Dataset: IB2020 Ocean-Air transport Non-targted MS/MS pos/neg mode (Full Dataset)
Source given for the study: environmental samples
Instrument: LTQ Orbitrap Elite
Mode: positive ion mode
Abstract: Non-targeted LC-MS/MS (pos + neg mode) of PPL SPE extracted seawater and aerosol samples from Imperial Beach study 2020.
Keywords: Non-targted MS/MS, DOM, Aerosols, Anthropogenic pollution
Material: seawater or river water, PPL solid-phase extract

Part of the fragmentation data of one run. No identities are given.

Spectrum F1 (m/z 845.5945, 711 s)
abundant [30-100%] at m/z 845.5922.

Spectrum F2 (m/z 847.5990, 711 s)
abundant [30-100%] at m/z 845.5902, 847.5958.

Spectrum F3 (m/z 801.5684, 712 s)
abundant [30-100%] at m/z 801.5645.

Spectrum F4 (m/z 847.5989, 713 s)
abundant [30-100%] at m/z 846.5934, 847.5959.
low abundance [0-10%] at m/z 847.7980.

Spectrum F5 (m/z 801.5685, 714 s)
abundant [30-100%] at m/z 801.5652.

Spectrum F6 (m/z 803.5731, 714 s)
abundant [30-100%] at m/z 801.5646, 803.5706.

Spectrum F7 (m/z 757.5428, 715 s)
abundant [30-100%] at m/z 757.5387.
low abundance [0-10%] at m/z 557.3618.

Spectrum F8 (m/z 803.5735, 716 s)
abundant [30-100%] at m/z 802.5677, 803.5703.
low abundance [0-10%] at m/z 803.7559.

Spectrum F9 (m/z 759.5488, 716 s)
abundant [30-100%] at m/z 757.5383, 759.5442.

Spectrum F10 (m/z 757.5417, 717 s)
abundant [30-100%] at m/z 757.5385.

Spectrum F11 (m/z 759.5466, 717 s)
abundant [30-100%] at m/z 757.5385, 759.5443.

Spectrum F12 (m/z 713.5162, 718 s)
abundant [30-100%] at m/z 713.5132.
low abundance [0-10%] at m/z 713.6692.

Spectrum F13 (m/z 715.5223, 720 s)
abundant [30-100%] at m/z 715.5186.
less abundant [10-30%] at m/z 713.5124.

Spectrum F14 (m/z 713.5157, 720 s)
abundant [30-100%] at m/z 713.5137.

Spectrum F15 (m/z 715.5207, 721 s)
abundant [30-100%] at m/z 715.5184.
less abundant [10-30%] at m/z 713.5118.

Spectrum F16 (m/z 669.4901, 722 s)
abundant [30-100%] at m/z 669.4880.

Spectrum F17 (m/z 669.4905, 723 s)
abundant [30-100%] at m/z 669.4873.

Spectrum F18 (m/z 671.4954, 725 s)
abundant [30-100%] at m/z 671.4933.
low abundance [0-10%] at m/z 470.3153.

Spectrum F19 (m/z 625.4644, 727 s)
abundant [30-100%] at m/z 625.4612.

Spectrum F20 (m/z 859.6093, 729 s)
abundant [30-100%] at m/z 859.6047.
low abundance [0-10%] at m/z 66.0351, 106.0485, 106.9944, 156.0515, 209.0573, 230.2571, 270.9852, 394.6593, 419.8044, 426.4060, 557.0448, 578.0830, 583.2464, 584.2478, 603.2061, 625.4357, 632.0782, 645.7144, 659.4333, 660.4294, 808.3365.

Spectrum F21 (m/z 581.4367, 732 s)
abundant [30-100%] at m/z 581.4350.

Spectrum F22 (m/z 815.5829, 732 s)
abundant [30-100%] at m/z 815.5790.
low abundance [0-10%] at m/z 441.2331, 455.2385, 615.4056, 616.3961.

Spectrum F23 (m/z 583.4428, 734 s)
abundant [30-100%] at m/z 583.4423.
less abundant [10-30%] at m/z 582.9004.

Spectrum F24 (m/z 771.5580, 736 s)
abundant [30-100%] at m/z 771.5539.
low abundance [0-10%] at m/z 571.3770, 572.3804.

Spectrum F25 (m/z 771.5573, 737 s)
abundant [30-100%] at m/z 771.5540.
low abundance [0-10%] at m/z 571.3768, 572.3790.

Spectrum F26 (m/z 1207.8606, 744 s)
abundant [30-100%] at m/z 1207.8553.
less abundant [10-30%] at m/z 907.5888.
low abundance [0-10%] at m/z 53.0491, 64.0256, 70.8770, 72.9386, 78.9147, 85.9034, 90.9299, 114.1527, 128.9960, 145.0647, 152.0193, 152.9515, 160.9663, 373.2089, 631.4057, 649.8064, 703.4909, 908.5781, 1178.8740.

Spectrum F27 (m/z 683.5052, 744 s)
abundant [30-100%] at m/z 683.5029.
low abundance [0-10%] at m/z 483.3266.

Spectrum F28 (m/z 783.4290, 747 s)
abundant [30-100%] at m/z 555.2172, 783.4246.
less abundant [10-30%] at m/z 270.9843, 273.1785, 556.2205.
low abundance [0-10%] at m/z 329.0252.

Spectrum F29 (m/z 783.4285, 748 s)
abundant [30-100%] at m/z 555.2172, 783.4241.
less abundant [10-30%] at m/z 270.9842, 556.2204.
low abundance [0-10%] at m/z 273.1784, 329.0259.

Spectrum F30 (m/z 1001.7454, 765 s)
abundant [30-100%] at m/z 1001.7401.
less abundant [10-30%] at m/z 701.4755.
low abundance [0-10%] at m/z 71.9663, 74.9494, 85.9444, 109.1443, 187.8611, 228.2058, 232.1787, 245.2784, 335.0378, 344.7795, 517.4348, 543.8569, 579.4626, 590.4990, 607.6878, 672.9115, 693.8915, 702.4821, 721.7404, 883.8678.

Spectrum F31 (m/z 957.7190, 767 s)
abundant [30-100%] at m/z 957.7138.
less abundant [10-30%] at m/z 657.4498.
low abundance [0-10%] at m/z 658.4529, 854.1046.

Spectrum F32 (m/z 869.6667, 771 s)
abundant [30-100%] at m/z 569.3980, 869.6611.
low abundance [0-10%] at m/z 570.4007.

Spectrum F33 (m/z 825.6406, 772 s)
abundant [30-100%] at m/z 525.3718, 825.6364.
less abundant [10-30%] at m/z 526.3746.

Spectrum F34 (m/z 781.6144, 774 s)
abundant [30-100%] at m/z 481.3467, 781.6127.
low abundance [0-10%] at m/z 482.3477, 555.3994.

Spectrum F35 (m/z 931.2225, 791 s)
abundant [30-100%] at m/z 309.2773, 323.2554, 931.2155.
less abundant [10-30%] at m/z 324.2599.
low abundance [0-10%] at m/z 61.9466, 185.0170, 185.8143, 238.0714, 246.2664, 310.2817, 432.0116, 445.3174, 452.0629, 488.4216, 563.8469, 602.6373, 630.6642, 785.0138.

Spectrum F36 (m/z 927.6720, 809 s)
abundant [30-100%] at m/z 927.6663.
low abundance [0-10%] at m/z 75.0295, 110.0612, 123.8465, 161.0680, 182.8821, 195.9079, 196.1520, 238.8604, 333.9170, 546.8068, 898.8256.

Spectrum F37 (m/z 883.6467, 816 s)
abundant [30-100%] at m/z 883.6417.
low abundance [0-10%] at m/z 58.9130, 72.8932, 202.2065, 213.0661, 244.0450, 466.1411, 501.8740, 560.7477, 716.2049, 808.7776.

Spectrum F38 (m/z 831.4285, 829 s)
abundant [30-100%] at m/z 555.2173, 603.2173, 831.4244.
less abundant [10-30%] at m/z 270.9843, 321.1779, 329.0255, 556.2203, 604.2214.
low abundance [0-10%] at m/z 239.0943, 273.1786, 299.0609, 355.0673.

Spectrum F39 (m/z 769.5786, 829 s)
abundant [30-100%] at m/z 769.5732.
less abundant [10-30%] at m/z 195.0017.
low abundance [0-10%] at m/z 66.0889, 67.9034, 94.1086, 144.1712, 149.9880, 162.8584, 176.1491, 177.9942, 208.1266, 326.0814, 376.3164, 377.3192, 433.3965, 519.8959, 557.5396, 569.3932, 651.6989, 687.9406, 689.3000, 720.2514.

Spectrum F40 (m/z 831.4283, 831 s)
abundant [30-100%] at m/z 555.2168, 603.2167, 831.4240.
less abundant [10-30%] at m/z 270.9839, 273.1782, 321.1773, 329.0250, 556.2203, 604.2198.
low abundance [0-10%] at m/z 239.0940, 288.9939, 299.0596, 355.0671.

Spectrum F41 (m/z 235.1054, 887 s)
abundant [30-100%] at m/z 151.0381, 235.1038.
less abundant [10-30%] at m/z 111.0528.
low abundance [0-10%] at m/z 147.0791, 161.0945, 175.0746, 175.1103, 175.1474, 179.1045, 189.0891, 189.1260, 193.1207, 207.0522, 207.0991, 217.0832, 217.1205.

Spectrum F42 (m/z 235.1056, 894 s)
abundant [30-100%] at m/z 151.0380, 235.1056.
less abundant [10-30%] at m/z 111.0529.
low abundance [0-10%] at m/z 161.0954, 175.0744, 175.1113, 188.9592, 189.0909, 189.1268, 203.0684, 207.0513, 207.1009, 217.0844, 217.1200.

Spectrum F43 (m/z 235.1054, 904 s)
abundant [30-100%] at m/z 151.0380, 235.1054.
less abundant [10-30%] at m/z 111.0527.
low abundance [0-10%] at m/z 161.0955, 175.0733, 175.1113, 179.0697, 189.0902, 189.1266, 193.1208, 207.1010, 217.0826, 217.1204.
